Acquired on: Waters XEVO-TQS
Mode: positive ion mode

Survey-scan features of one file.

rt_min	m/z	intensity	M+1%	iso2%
7.97	131.829	1.3e8	-	-
7.97	131.766	1.3e8	-	-
7.97	131.703	1.3e8	-	-
7.97	131.640	1.3e8	-	-
7.97	131.577	1.3e8	-	-
7.97	131.514	1.3e8	-	-
7.97	132.081	1.3e8	-	-
7.97	133.278	1.3e8	-	-
7.97	133.215	1.3e8	-	-
7.97	133.152	1.3e8	-	-
7.97	133.089	1.3e8	-	-
7.97	132.963	1.3e8	-	-
7.97	132.900	1.3e8	-	-
7.97	132.837	1.3e8	-	-
7.97	132.774	1.3e8	-	-
7.97	132.333	1.3e8	-	-
7.97	132.270	1.3e8	-	-
7.97	132.207	1.3e8	-	-
7.97	132.144	1.3e8	-	-
7.97	169.708	1.3e8	-	-
7.97	133.026	1.3e8	-	-
7.97	132.711	1.3e8	-	-
7.97	170.275	1.3e8	-	-
7.97	169.645	1.3e8	-	-
7.97	169.582	1.3e8	-	-
7.97	132.648	1.3e8	-	-
7.97	132.522	1.3e8	-	-
7.97	281.066	1.3e8	24	-
7.97	281.003	1.3e8	28	-
7.97	281.192	1.3e8	-	-
7.97	133.341	1.3e8	-	-
7.97	281.129	1.2e8	-	-
7.97	280.877	1.2e8	-	-
7.97	281.255	1.2e8	-	-
7.97	280.940	1.2e8	50	-
7.97	132.585	1.2e8	-	-
7.97	280.814	1.2e8	-	-
7.97	169.518	1.2e8	-	-
7.97	280.751	1.1e8	-	-
7.97	280.688	1.1e8	-	-
7.97	281.318	1.1e8	-	-
7.97	170.338	1.0e8	-	-
7.97	90.103	1.0e8	-	-
7.97	280.625	9.9e7	-	-
7.97	90.166	9.7e7	-	-
7.97	89.977	9.6e7	-	-
7.97	90.229	9.6e7	-	-
7.97	90.040	9.5e7	-	-
7.97	89.914	9.4e7	-	-
7.97	281.381	9.0e7	21	-
7.97	89.851	8.9e7	-	-
7.97	280.562	8.6e7	-	-
7.97	169.455	8.2e7	-	-
7.97	89.788	8.1e7	-	-
7.97	89.725	8.1e7	-	-
7.97	90.292	8.0e7	-	-
7.97	133.404	7.6e7	-	-
7.97	89.662	7.0e7	-	-
7.97	207.774	6.2e7	-	-
7.97	280.499	5.6e7	-	-
7.97	151.997	4.4e7	-	-
7.97	152.060	4.1e7	-	-
7.97	114.055	4.0e7	-	-
7.97	151.934	4.0e7	-	-
7.97	114.244	3.9e7	-	-
7.97	152.186	3.9e7	-	-
7.97	152.123	3.9e7	-	-
7.97	113.929	3.8e7	-	-
7.97	113.866	3.8e7	-	-
7.97	113.803	3.8e7	-	-
7.97	113.992	3.7e7	-	-
7.97	151.808	3.7e7	-	-
7.97	114.181	3.7e7	-	-
7.97	152.249	3.6e7	-	-
7.97	151.745	3.6e7	-	-
7.97	114.118	3.6e7	-	-
7.97	113.740	3.6e7	-	-
7.97	114.307	3.4e7	-	-
7.97	113.677	3.4e7	-	-
7.97	151.619	3.3e7	-	-
7.97	113.613	2.9e7	-	-
7.97	114.370	2.6e7	-	-
8.01	132.459	1.3e8	-	-
8.01	132.396	1.3e8	-	-
8.01	170.023	1.3e8	-	-
8.01	169.960	1.3e8	-	-
8.01	169.897	1.3e8	38	-
8.01	169.834	1.3e8	-	-
8.01	169.771	1.3e8	-	-
8.01	170.086	1.3e8	-	-
8.01	170.149	1.3e8	-	-
8.01	170.212	1.3e8	-	-
8.04	303.816	1.3e8	-	-
8.04	303.753	1.3e8	-	-
8.07	333.685	1.3e8	-	-
8.14	361.664	1.3e8	-	-
8.14	258.569	1.3e8	-	-
8.14	259.451	9.9e7	-	-
8.14	258.506	9.3e7	-	-
8.17	258.632	1.3e8	-	-
